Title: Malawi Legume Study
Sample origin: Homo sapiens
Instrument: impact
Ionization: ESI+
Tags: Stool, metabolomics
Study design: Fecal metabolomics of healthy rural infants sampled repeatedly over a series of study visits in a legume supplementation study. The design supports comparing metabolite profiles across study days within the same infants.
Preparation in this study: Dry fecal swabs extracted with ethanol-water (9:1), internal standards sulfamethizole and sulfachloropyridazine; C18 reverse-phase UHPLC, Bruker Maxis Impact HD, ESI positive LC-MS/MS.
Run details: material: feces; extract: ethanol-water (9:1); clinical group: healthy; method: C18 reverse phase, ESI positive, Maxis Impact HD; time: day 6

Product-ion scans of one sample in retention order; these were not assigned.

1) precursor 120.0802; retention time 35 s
(120.0814 100)
(96.9937 15)
(103.0543 15)
(81.0333 8)
(104.0573 7)
(118.0653 6)
(92.0476 5)

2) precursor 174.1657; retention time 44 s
(156.1393 100)
(150.0130 43)
(174.1693 28)
(138.9805 14)
(157.1238 11)
(167.9775 9)
(170.9674 9)
(129.1020 8)
(156.9771 8)
(161.0941 8)
(86.0963 7)
(157.0995 7)
(122.0165 7)
(84.9564 6)
(151.9617 6)
(155.9775 6)
(151.0220 6)

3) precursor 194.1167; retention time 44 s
(194.1161 100)
(136.0446 13)
(112.0895 12)
(173.0226 12)
(96.0441 10)
(109.9568 10)
(147.1070 8)
(113.1257 8)
(135.0445 7)
(152.9651 7)
(151.9485 7)
(153.0522 7)
(164.0580 6)
(177.1142 5)

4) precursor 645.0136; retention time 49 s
(645.0210 100)
(549.3499 24)
(602.5134 22)
(476.3684 21)
(542.8067 21)
(498.0627 20)
(447.4898 19)
(513.4065 19)
(498.5127 18)
(168.0366 17)
(427.9393 17)
(501.8493 17)
(536.8080 17)
(609.1496 17)
(525.7216 16)
(301.9087 15)
(314.8322 15)
(393.4789 15)
(417.4422 15)
(443.2509 15)
(468.0069 15)
(490.7067 15)

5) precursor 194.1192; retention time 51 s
(194.1165 100)
(135.0433 23)
(133.0935 14)
(95.0595 12)
(120.0485 8)
(166.9825 8)
(161.0320 8)
(165.0215 7)
(109.9589 7)
(149.1149 7)
(185.0473 7)
(131.0555 6)
(182.9923 6)
(166.0953 5)
(170.9350 5)
(170.9707 5)
(178.1304 5)

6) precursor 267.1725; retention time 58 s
(194.9844 100)
(112.0872 74)
(217.0555 56)
(184.9737 47)
(243.1118 40)
(203.9647 39)
(85.1032 36)
(235.1126 36)
(249.1718 36)
(240.0750 35)
(162.0929 33)
(172.9738 33)
(251.1547 31)
(252.9238 31)
(179.0731 28)
(243.9712 28)
(249.1211 28)
(250.1447 28)
(261.0939 28)
(136.0074 26)
(137.0620 26)
(223.1451 26)

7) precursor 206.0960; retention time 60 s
(188.0688 100)
(146.0613 35)
(132.0811 19)
(189.0750 17)
(118.0667 14)
(144.0773 10)
(147.0612 9)
(170.0616 7)
(176.9939 7)
(177.9952 7)
(160.0959 6)
(169.0406 6)
(194.9988 6)
(117.0564 5)
(142.0665 5)
(155.0599 5)
(188.0996 5)
(181.0157 4)
(177.0526 4)
(178.9827 4)
(184.1117 4)
(185.0423 4)

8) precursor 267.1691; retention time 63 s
(137.0608 100)
(250.1393 39)
(251.1484 30)
(128.1067 20)
(157.9337 16)
(149.0176 15)
(129.0999 13)
(219.0151 11)
(204.0418 11)
(153.0485 10)
(217.0032 10)
(243.9687 10)
(265.2486 10)
(164.8982 9)
(180.0786 9)
(112.0809 9)
(218.9572 9)
(228.9700 9)
(247.9071 8)
(251.2350 8)
(118.9184 8)
(249.1312 8)

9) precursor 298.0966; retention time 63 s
(136.0622 100)
(298.0995 73)
(201.9829 11)
(228.0291 9)
(280.0746 9)
(239.0928 9)
(158.9338 9)
(282.1242 9)
(149.0627 8)
(251.0088 8)
(289.0306 8)
(227.0463 8)
(253.0049 7)
(256.3210 7)
(296.1270 7)
(205.9022 7)
(218.0427 6)
(155.0037 6)
(226.9796 6)
(251.2366 6)
(97.1007 5)
(167.0855 5)

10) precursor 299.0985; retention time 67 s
(136.0614 100)
(137.0664 11)
(119.0952 6)
(275.2599 5)
(145.0339 5)
(196.9962 5)
(110.1042 4)
(194.9881 4)
(110.0764 4)
(246.9286 4)
(91.0531 4)
(140.8901 4)
(147.0286 4)
(196.9612 4)
(203.0016 4)
(245.2177 4)
(203.0737 3)
(227.9419 3)
(296.8801 3)
(218.8406 3)

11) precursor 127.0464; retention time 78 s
(84.9602 100)
(84.0474 23)
(97.0281 22)
(85.0833 21)
(100.0676 21)
(86.0582 20)
(90.0165 17)
(87.0436 14)
(85.9621 14)
(108.0417 14)

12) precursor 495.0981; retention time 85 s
(361.0587 100)
(245.0336 27)
(343.0510 12)
(362.0585 12)
(201.0436 11)
(227.0179 6)
(414.8815 6)
(142.0045 6)
(183.0298 6)
(300.0565 6)
(336.9921 6)
(284.0189 6)
(165.0228 6)
(246.0399 6)
(255.8782 6)
(260.9146 5)
(379.0762 5)
(88.0290 5)
(260.8542 5)
(422.0663 5)
(331.2284 4)
(391.0641 4)

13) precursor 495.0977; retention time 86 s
(361.0583 100)
(362.0669 28)
(245.0320 20)
(227.0217 13)
(343.0493 12)
(179.0011 8)
(383.9795 8)
(201.0453 7)
(165.0214 7)
(310.9919 7)
(329.0769 6)
(183.0292 6)
(349.0298 6)
(379.0859 6)
(267.0455 6)
(276.0294 6)
(493.2252 6)
(163.0038 5)
(166.9985 5)
(215.0228 5)
(228.0242 5)
(345.0581 5)

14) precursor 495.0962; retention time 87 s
(361.0574 100)
(245.0360 39)
(362.0591 27)
(227.0228 26)
(183.0328 13)
(343.0367 11)
(144.1650 9)
(201.0444 9)
(304.0198 9)
(151.0113 9)
(447.2454 9)
(379.8878 9)
(361.6603 8)
(202.0582 8)
(246.0405 7)
(266.9448 7)
(322.0040 7)
(470.9480 7)
(245.9847 7)
(382.9996 7)
(341.9588 7)
(287.0384 6)

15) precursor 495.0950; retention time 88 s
(361.0595 100)
(227.0220 26)
(245.0373 19)
(362.0666 15)
(343.0468 8)
(183.0349 8)
(227.9458 8)
(147.0095 7)
(342.0608 7)
(201.0425 6)
(231.8702 5)
(344.0509 5)
(251.0101 5)
(385.9207 5)
(246.0439 5)
(189.9455 4)
(373.2326 4)
(224.0021 4)
(346.0256 4)
(363.0360 4)
(384.0719 4)
(191.0022 4)

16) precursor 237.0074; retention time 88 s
(227.0226 100)
(183.0331 49)
(165.0241 48)
(230.9401 35)
(150.0720 34)
(128.9866 33)
(183.0070 30)
(107.0513 29)
(178.0439 29)
(201.0420 28)
(84.9560 24)
(170.9869 24)
(226.8675 24)
(166.9980 23)
(205.0456 22)
(186.0183 21)
(231.0163 21)
(86.9768 20)
(203.0227 20)
(237.0056 20)
(200.9213 19)
(177.0589 18)

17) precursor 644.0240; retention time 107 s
(544.4592 100)
(573.0468 94)
(353.2480 75)
(378.9311 75)
(328.8242 68)
(439.1843 62)
(552.4426 62)
(326.8865 60)
(499.9232 55)
(460.9485 53)
(508.7864 53)
(580.9984 53)
(467.8925 45)
(481.5433 45)
(529.3175 45)
(320.9030 43)
(318.1778 41)
(399.0674 41)
(445.8284 41)
(489.8116 41)
(522.5332 41)
(298.9622 40)

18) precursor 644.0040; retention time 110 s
(514.9033 100)
(641.5292 90)
(303.9350 82)
(453.7782 75)
(452.0921 73)
(495.4377 70)
(427.8050 68)
(503.2404 68)
(563.9886 68)
(601.4061 68)
(187.0629 65)
(312.9964 65)
(354.4115 65)
(512.9949 65)
(588.8499 60)
(508.0945 57)
(545.8237 57)
(554.9521 57)
(602.0151 57)
(641.0164 57)
(570.7850 55)
(453.7592 52)

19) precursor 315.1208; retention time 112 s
(149.0595 100)
(150.0611 16)
(293.1006 12)
(209.0271 10)
(178.8883 9)
(254.0058 9)
(260.8836 9)
(309.0500 9)
(217.1554 8)
(244.9755 8)
(263.2483 8)
(239.1211 7)
(170.9943 7)
(229.0683 7)
(211.9345 7)
(247.0067 7)
(155.0690 7)
(216.9701 7)
(173.1231 6)
(199.0667 6)
(223.0886 6)
(105.0283 6)

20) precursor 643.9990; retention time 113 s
(644.0064 100)
(595.3455 11)
(157.9924 10)
(209.0718 9)
(390.9737 9)
(469.5715 9)
(368.2681 9)
(343.9267 8)
(457.1859 8)
(531.3819 8)
(260.0225 8)
(274.9527 8)
(528.8473 8)
(203.1138 8)
(435.8585 8)
(495.7762 8)
(507.1263 8)
(623.0360 8)
(371.0939 7)
(454.6940 7)
(528.9380 7)
(536.8452 7)

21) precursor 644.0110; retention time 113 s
(644.0094 100)
(391.0767 13)
(195.0697 12)
(304.9778 12)
(424.7662 12)
(432.6844 10)
(351.8697 9)
(574.5790 9)
(471.9995 9)
(90.9752 9)
(365.0398 9)
(513.0866 8)
(402.1196 7)
(554.9449 7)
(188.9171 7)
(274.0417 7)
(487.0979 7)
(397.1734 7)
(465.0298 7)
(548.0416 7)
(573.1693 7)
(389.3388 6)

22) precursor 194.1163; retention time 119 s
(194.1174 100)
(135.0401 20)
(181.9585 11)
(150.0094 9)
(154.9381 9)
(133.0723 9)
(148.9332 9)
(171.9848 9)
(170.9711 8)
(172.9876 8)
(137.0143 7)
(105.0697 6)
(147.9610 6)
(122.9766 5)

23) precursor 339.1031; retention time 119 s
(337.1043 100)
(337.3798 6)
(180.9783 6)
(311.1922 4)
(319.1114 4)
(86.0949 4)
(95.1221 4)
(225.1708 4)
(307.1490 4)
(183.0585 3)
(233.0695 3)
(261.0193 3)
(336.4152 3)
(337.0130 3)
(262.1034 3)
(291.1601 3)
(337.2019 3)
(180.1479 3)
(150.0916 2)
(199.0546 2)
(247.0554 2)
(307.0067 2)

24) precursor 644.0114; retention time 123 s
(644.0115 100)
(426.1053 11)
(641.0170 11)
(274.1389 10)
(493.1048 10)
(485.3862 9)
(349.1096 9)
(467.8545 9)
(627.6459 9)
(547.0543 9)
(337.0997 8)
(487.9897 8)
(499.4608 8)
(545.4172 8)
(215.0209 8)
(388.8007 8)
(526.3575 8)
(174.0284 7)
(288.0127 7)
(337.2098 7)
(356.1541 7)
(491.0062 7)

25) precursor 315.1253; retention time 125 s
(149.0586 100)
(150.0622 33)
(105.0332 13)
(294.9231 9)
(102.0578 9)
(232.9141 8)
(166.0882 8)
(238.8326 8)
(292.9568 8)
(215.9791 8)
(291.0730 8)
(177.9368 7)
(209.0106 7)
(246.1661 7)
(164.0942 7)
(179.1096 6)
(182.1174 6)
(144.9953 6)
(191.0205 6)
(298.1416 6)
(105.0541 5)
(244.8880 5)

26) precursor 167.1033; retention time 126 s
(84.9595 100)
(162.0089 25)
(102.9701 16)
(120.9817 16)
(144.0004 16)
(125.9859 14)
(157.0211 10)
(142.9995 9)
(143.9665 7)
(141.9980 6)
(151.0162 6)
(151.0943 6)
(126.0480 5)
(145.9966 5)

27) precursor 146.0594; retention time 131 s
(146.0618 100)
(128.0472 31)
(104.0084 17)
(122.0175 17)
(110.0169 12)
(132.0256 11)
(127.0427 9)
(105.0267 8)
(108.0490 7)
(107.0490 7)
(118.0552 7)

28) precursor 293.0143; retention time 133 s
(293.0164 100)
(224.9329 8)
(229.0035 8)
(273.0058 8)
(249.1474 8)
(247.0016 7)
(281.0907 7)
(197.0442 6)
(275.0806 6)
(191.0821 6)
(148.0772 5)
(269.0364 5)
(253.1386 5)
(136.0750 4)
(238.0251 4)
(245.9010 4)
(288.9499 4)
(194.9849 4)
(271.0256 4)

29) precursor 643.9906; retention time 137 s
(622.0335 100)
(524.6456 91)
(562.9587 81)
(420.0235 65)
(484.8054 51)
(457.9567 49)
(212.9793 44)
(450.0608 44)
(537.2755 44)
(366.4042 42)
(253.9880 40)
(316.9839 40)
(359.0256 40)
(594.2124 40)
(394.8586 39)
(534.9106 39)
(589.0225 39)
(202.0959 37)
(375.4519 37)
(403.0583 37)
(418.0931 37)
(511.8823 37)

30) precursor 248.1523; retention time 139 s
(225.0922 100)
(155.1192 50)
(248.1526 29)
(112.1112 18)
(229.2047 17)
(226.0655 15)
(210.0658 14)
(149.0539 11)
(225.0297 11)
(207.0771 10)
(171.1190 10)
(217.0676 10)
(227.1512 10)
(124.0097 9)
(155.0832 9)
(100.0750 8)
(120.0624 8)
(154.0077 8)
(225.9292 8)
(242.9949 8)
(84.0836 8)
(206.1167 8)

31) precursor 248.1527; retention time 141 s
(225.0917 100)
(248.1519 71)
(229.2019 50)
(155.1171 38)
(226.0914 15)
(119.0507 12)
(112.1139 12)
(113.0691 8)
(227.1534 6)
(107.0489 6)
(197.1322 6)
(210.0664 6)
(153.1031 6)
(91.0532 5)
(138.0945 4)
(138.0419 4)
(203.2218 4)
(240.1429 4)
(84.0837 4)
(131.0540 4)
(139.0011 3)
(183.9861 3)

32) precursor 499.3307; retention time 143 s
(496.3018 100)
(497.3056 48)
(499.3304 35)
(206.1192 16)
(467.2706 10)
(422.2098 8)
(393.0832 7)
(466.2499 6)
(323.9248 6)
(336.9009 6)
(112.1097 6)
(344.1158 6)
(351.1713 6)
(352.1485 5)
(322.9882 5)
(173.1067 5)
(305.0360 5)
(420.9498 5)
(439.2644 5)
(479.2634 5)
(479.3028 5)
(387.0156 5)

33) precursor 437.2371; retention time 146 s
(437.2389 100)
(338.2134 8)
(211.0739 6)
(219.1139 6)
(131.0477 6)
(375.9239 6)
(323.7974 6)
(332.9158 6)
(355.8563 6)
(158.9853 6)
(165.0768 5)
(350.9915 5)
(259.0944 5)
(163.0063 5)
(246.0848 5)
(310.1389 5)
(202.0484 4)
(255.0130 4)
(313.9402 4)
(423.2276 4)
(159.0374 4)
(369.1793 4)

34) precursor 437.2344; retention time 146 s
(437.2347 100)
(399.1181 9)
(423.2314 7)
(304.9793 6)
(193.1312 6)
(273.0827 6)
(224.1092 5)
(245.0115 5)
(285.9580 5)
(335.2238 5)
(99.9813 5)
(164.1085 5)
(245.9050 5)
(271.1056 5)
(295.0296 5)
(364.0818 5)
(369.1839 5)
(382.0139 5)
(393.9971 5)
(354.9072 5)
(173.0923 5)
(430.2296 5)

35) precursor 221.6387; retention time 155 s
(107.0488 100)
(206.1169 42)
(146.0491 10)
(162.0780 9)
(207.1160 8)
(149.0244 8)
(149.0626 7)
(182.9769 7)
(118.1071 7)
(129.1420 6)
(76.9288 5)
(186.1251 5)
(166.9125 5)
(186.0891 5)
(185.0808 4)
(195.1233 4)

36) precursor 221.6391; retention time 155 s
(107.0488 100)
(206.1162 27)
(121.0638 11)
(108.0511 9)
(178.1208 5)
(216.9765 5)
(100.0730 4)
(119.0462 4)
(202.1126 3)
(161.0120 3)
(174.1265 3)
(198.9593 2)
(207.1248 2)
(188.0662 2)
(198.9870 2)
(194.1530 2)
(206.0561 2)

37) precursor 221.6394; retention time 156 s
(107.0482 100)
(206.1172 39)
(108.0509 11)
(158.0631 7)
(171.1318 6)
(199.0711 6)
(97.0244 6)
(100.0759 6)
(161.9884 6)
(168.0230 6)
(197.0909 5)
(119.0490 5)
(151.0751 5)
(182.0630 5)
(192.0145 5)
(121.0627 4)
(207.1171 4)
(200.9566 3)

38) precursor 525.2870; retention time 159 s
(525.2855 100)
(372.8715 9)
(285.1027 8)
(494.0161 8)
(235.0335 8)
(259.9692 8)
(393.0702 7)
(338.9906 7)
(433.0744 7)
(335.0784 7)
(430.0915 7)
(156.1056 6)
(243.1432 6)
(365.8621 6)
(266.8906 6)
(457.1806 6)
(315.0370 6)
(321.2002 6)
(341.0091 6)
(342.9218 6)
(414.4471 6)
(414.8971 6)

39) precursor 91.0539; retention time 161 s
(91.0536 100)
(88.0252 13)

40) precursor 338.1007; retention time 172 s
(276.9506 100)
(199.9676 82)
(221.1034 80)
(84.0813 78)
(316.2369 73)
(277.2216 69)
(290.1194 69)
(299.2141 69)
(281.1029 67)
(81.0332 64)
(179.0827 64)
(254.9757 62)
(334.8682 58)
(278.2297 56)
(278.9746 56)
(199.0771 53)
(227.0242 53)
(265.0926 53)
(333.8875 53)
(233.1628 51)
(203.1180 49)
(171.1024 47)

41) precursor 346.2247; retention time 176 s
(346.2263 100)
(239.1376 15)
(85.0262 12)
(331.8917 12)
(103.0444 10)
(256.9741 10)
(161.1203 10)
(318.6926 10)
(186.8330 9)
(219.0700 9)
(328.1320 9)
(163.1127 9)
(247.0922 9)
(203.1250 8)
(224.9703 8)
(310.9200 8)
(163.0676 8)
(202.8228 8)
(344.6527 8)
(121.0974 7)
(241.1425 7)
(316.9358 7)

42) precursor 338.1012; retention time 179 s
(235.0985 100)
(307.0204 95)
(152.1209 89)
(327.9647 89)
(177.0955 87)
(188.1052 84)
(326.9143 82)
(248.8204 79)
(200.1391 76)
(278.0489 76)
(240.9579 71)
(98.9772 68)
(329.2235 68)
(336.0355 68)
(158.0287 66)
(231.0203 66)
(290.9745 66)
(192.1158 61)
(247.9331 61)
(237.1236 58)
(322.2159 58)
(296.1601 53)

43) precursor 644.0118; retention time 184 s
(644.0129 100)
(355.2582 13)
(598.7773 11)
(411.2123 11)
(625.2350 11)
(468.3373 10)
(595.8710 10)
(630.3610 10)
(252.8454 9)
(387.0370 9)
(578.9034 9)
(320.9802 9)
(337.1057 9)
(484.2983 9)
(574.2221 9)
(478.1833 8)
(524.1611 8)
(596.8505 8)
(297.7459 8)
(395.7436 7)
(230.9346 7)
(369.9463 7)

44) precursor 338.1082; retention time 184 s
(338.1099 100)
(182.0788 44)
(164.0682 30)
(136.0750 16)
(175.0026 14)
(273.0953 12)
(214.1231 11)
(124.0781 11)
(175.0881 11)
(126.0890 11)
(239.0229 10)
(241.1059 10)
(294.1831 10)
(314.1687 10)
(165.0697 9)
(153.0908 9)
(183.0900 9)
(184.1088 9)
(173.1143 8)
(295.0647 8)
(297.9352 8)
(199.9987 8)

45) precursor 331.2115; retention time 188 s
(331.2096 100)
(149.0580 32)
(329.2036 16)
(208.0983 14)
(329.1513 13)
(278.0128 9)
(297.2910 9)
(230.1125 8)
(286.9888 8)
(207.1063 7)
(321.7936 7)
(173.0010 7)
(263.1335 7)
(242.0405 7)
(246.9388 7)
(280.9717 7)
(229.0533 6)
(320.8619 6)
(248.9297 6)
(139.0071 6)
(300.9010 6)
(148.0152 6)

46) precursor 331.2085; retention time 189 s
(331.2094 100)
(149.0585 17)
(329.1919 5)
(154.0052 4)
(123.0975 4)
(76.0408 3)
(221.0358 3)
(98.0924 3)
(176.9883 3)
(197.0120 3)
(150.9046 3)
(220.9535 3)
(107.0457 3)
(126.0905 3)
(87.0980 2)
(319.0344 2)
(245.1837 2)
(285.9275 2)
(289.0986 2)
(274.0429 2)
(279.1197 2)
(283.8277 2)

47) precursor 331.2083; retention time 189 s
(331.2082 100)
(329.1900 10)
(149.0604 7)
(142.9753 2)
(187.0747 2)
(317.0736 2)
(183.0591 2)
(169.0480 2)
(175.1499 2)
(264.9859 2)
(175.1227 2)
(194.9077 2)
(121.1017 2)
(283.2688 2)
(193.0298 2)
(227.0143 2)
(135.9460 1)
(314.2140 1)
(245.0766 1)
(250.9899 1)
(294.9714 1)
(297.1563 1)

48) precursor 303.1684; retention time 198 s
(180.1017 100)
(303.1715 26)
(181.1053 16)
(124.0749 13)
(134.0948 10)
(229.0826 10)
(277.0572 9)
(262.1533 8)
(157.1039 7)
(246.9194 7)
(121.0915 6)
(121.0036 6)
(179.0972 6)
(164.0528 6)
(283.1005 6)
(85.0636 6)
(171.1049 6)
(289.0225 6)
(120.0807 5)
(191.0161 5)
(206.8883 5)
(228.0853 5)

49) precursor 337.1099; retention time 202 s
(337.1058 100)
(124.0742 9)
(237.1436 3)
(212.1426 3)
(140.9908 3)
(266.9295 3)
(259.0767 3)
(128.0603 2)
(301.0244 2)
(130.0588 2)
(154.0434 2)
(291.1883 2)
(154.9903 2)
(195.8612 2)
(134.0284 2)
(228.1412 2)
(316.1417 2)
(148.9880 2)
(251.1293 2)
(271.0229 2)
(309.0698 2)
(178.1120 2)

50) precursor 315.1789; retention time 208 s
(149.0589 100)
(150.0629 23)
(163.0230 13)
(105.0301 13)
(215.9530 12)
(280.9407 12)
(315.1781 11)
(181.0264 11)
(257.1000 10)
(273.1125 10)
(186.0928 9)
(248.8969 9)
(302.1172 9)
(167.1166 8)
(221.0091 8)
(169.0828 8)
(206.1201 8)
(187.0611 8)
(210.9241 8)
(313.0927 8)
(219.0767 7)
(247.0797 6)

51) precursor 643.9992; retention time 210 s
(644.0080 100)
(425.2103 15)
(641.0099 14)
(612.2784 12)
(641.3580 12)
(279.2804 11)
(142.9546 11)
(438.4203 10)
(511.5599 10)
(254.9897 10)
(313.8737 10)
(352.1184 10)
(434.2285 10)
(485.1588 10)
(550.5054 10)
(406.1434 10)
(533.9465 10)
(307.1773 9)
(380.1045 9)
(497.7666 9)
(444.0052 9)
(207.0582 9)

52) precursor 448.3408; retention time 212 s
(430.3337 100)
(448.3457 71)
(431.3332 44)
(302.0669 10)
(256.2128 9)
(277.9082 9)
(428.3244 9)
(147.1096 9)
(182.0846 8)
(432.3427 8)
(129.1066 8)
(248.9656 7)
(124.0773 7)
(129.0687 7)
(424.2130 7)
(121.0981 7)
(264.1026 7)
(432.1767 7)
(442.4919 7)
(409.8448 6)
(416.9874 6)
(430.2256 6)

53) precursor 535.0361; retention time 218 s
(535.0294 100)
(302.9885 59)
(188.0732 41)
(348.9749 22)
(301.9878 20)
(201.9618 19)
(142.0697 16)
(303.9905 16)
(511.2600 11)
(488.0203 11)
(319.9930 11)
(349.9825 11)
(493.5052 11)
(410.0621 11)
(429.2386 11)
(532.1215 11)
(448.8580 10)
(506.9966 9)
(343.1530 9)
(259.9616 9)
(311.9735 9)
(475.0573 9)

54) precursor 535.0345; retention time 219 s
(535.0357 100)
(302.9851 61)
(188.0731 44)
(348.9722 27)
(303.9916 21)
(201.9632 13)
(349.9853 12)
(294.9458 11)
(293.9555 10)
(181.9593 9)
(436.3105 9)
(233.0141 7)
(375.9589 7)
(463.9991 7)
(416.4733 7)
(483.2254 7)
(533.0424 7)
(190.0665 6)
(292.0837 6)
(292.1401 6)
(347.9662 6)
(463.0144 6)

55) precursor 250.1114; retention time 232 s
(250.1107 100)
(182.0446 28)
(194.0480 13)
(226.9980 11)
(85.0300 9)
(117.0946 9)
(228.0555 9)
(145.1041 9)
(165.0215 8)
(153.1257 7)
(203.9766 7)
(240.1510 6)
(221.1463 5)
(226.9555 5)
(102.9706 4)
(197.0124 4)

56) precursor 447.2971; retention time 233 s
(447.2939 100)
(445.2696 12)
(303.0732 9)
(399.2520 9)
(161.1352 8)
(428.3249 8)
(86.0960 6)
(186.0258 6)
(375.2835 6)
(199.0277 6)
(306.0801 6)
(374.9363 6)
(389.0386 6)
(435.7919 6)
(112.0889 5)
(323.3445 5)
(326.1125 5)
(189.1049 5)
(406.0354 5)
(424.0165 5)
(89.0622 5)
(276.8807 5)

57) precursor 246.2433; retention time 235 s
(246.2412 100)
(106.0863 23)
(124.0852 14)
(228.2343 10)
(184.2077 8)
(88.0733 8)
(167.0230 7)
(177.0084 7)
(220.0572 7)
(88.0613 7)
(233.0989 7)
(106.9973 7)
(197.1101 7)
(205.0170 6)
(212.1095 5)
(241.1063 5)
(151.0763 5)
(212.9168 5)
(198.9900 5)
(161.0108 5)
(240.9134 4)

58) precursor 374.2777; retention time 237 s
(355.2622 100)
(356.2660 33)
(374.2803 14)
(159.1186 12)
(245.1530 10)
(133.0997 9)
(213.1683 8)
(247.1672 8)
(143.0865 6)
(261.1847 6)
(160.1232 5)
(313.2191 5)
(199.1497 5)
(145.1003 5)
(149.0935 5)
(319.2332 5)
(259.1751 4)
(333.0312 4)
(81.0689 4)
(173.1306 4)
(147.1145 4)
(185.1305 4)

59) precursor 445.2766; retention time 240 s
(445.2791 100)
(443.3375 16)
(308.0581 12)
(362.9344 10)
(383.6638 10)
(400.0961 10)
(399.3739 9)
(380.1717 9)
(347.7359 8)
(146.0559 8)
(147.0157 8)
(428.8979 8)
(225.8541 8)
(273.2569 8)
(327.3751 8)
(400.0044 8)
(399.1284 7)
(312.1446 7)
(408.0495 7)
(433.1153 7)
(223.0646 7)
(300.8804 7)

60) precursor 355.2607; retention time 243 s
(355.2657 100)
(353.2274 17)
(173.1331 15)
(220.1134 12)
(227.1833 12)
(131.0952 12)
(305.1575 11)
(157.1025 9)
(301.1165 9)
(181.0959 8)
(214.1730 8)
(331.1011 8)
(117.0727 8)
(267.1584 8)
(332.9845 8)
(221.1567 8)
(251.1747 8)
(301.9927 8)
(325.0302 8)
(344.9588 8)
(313.2064 7)
(222.9293 7)
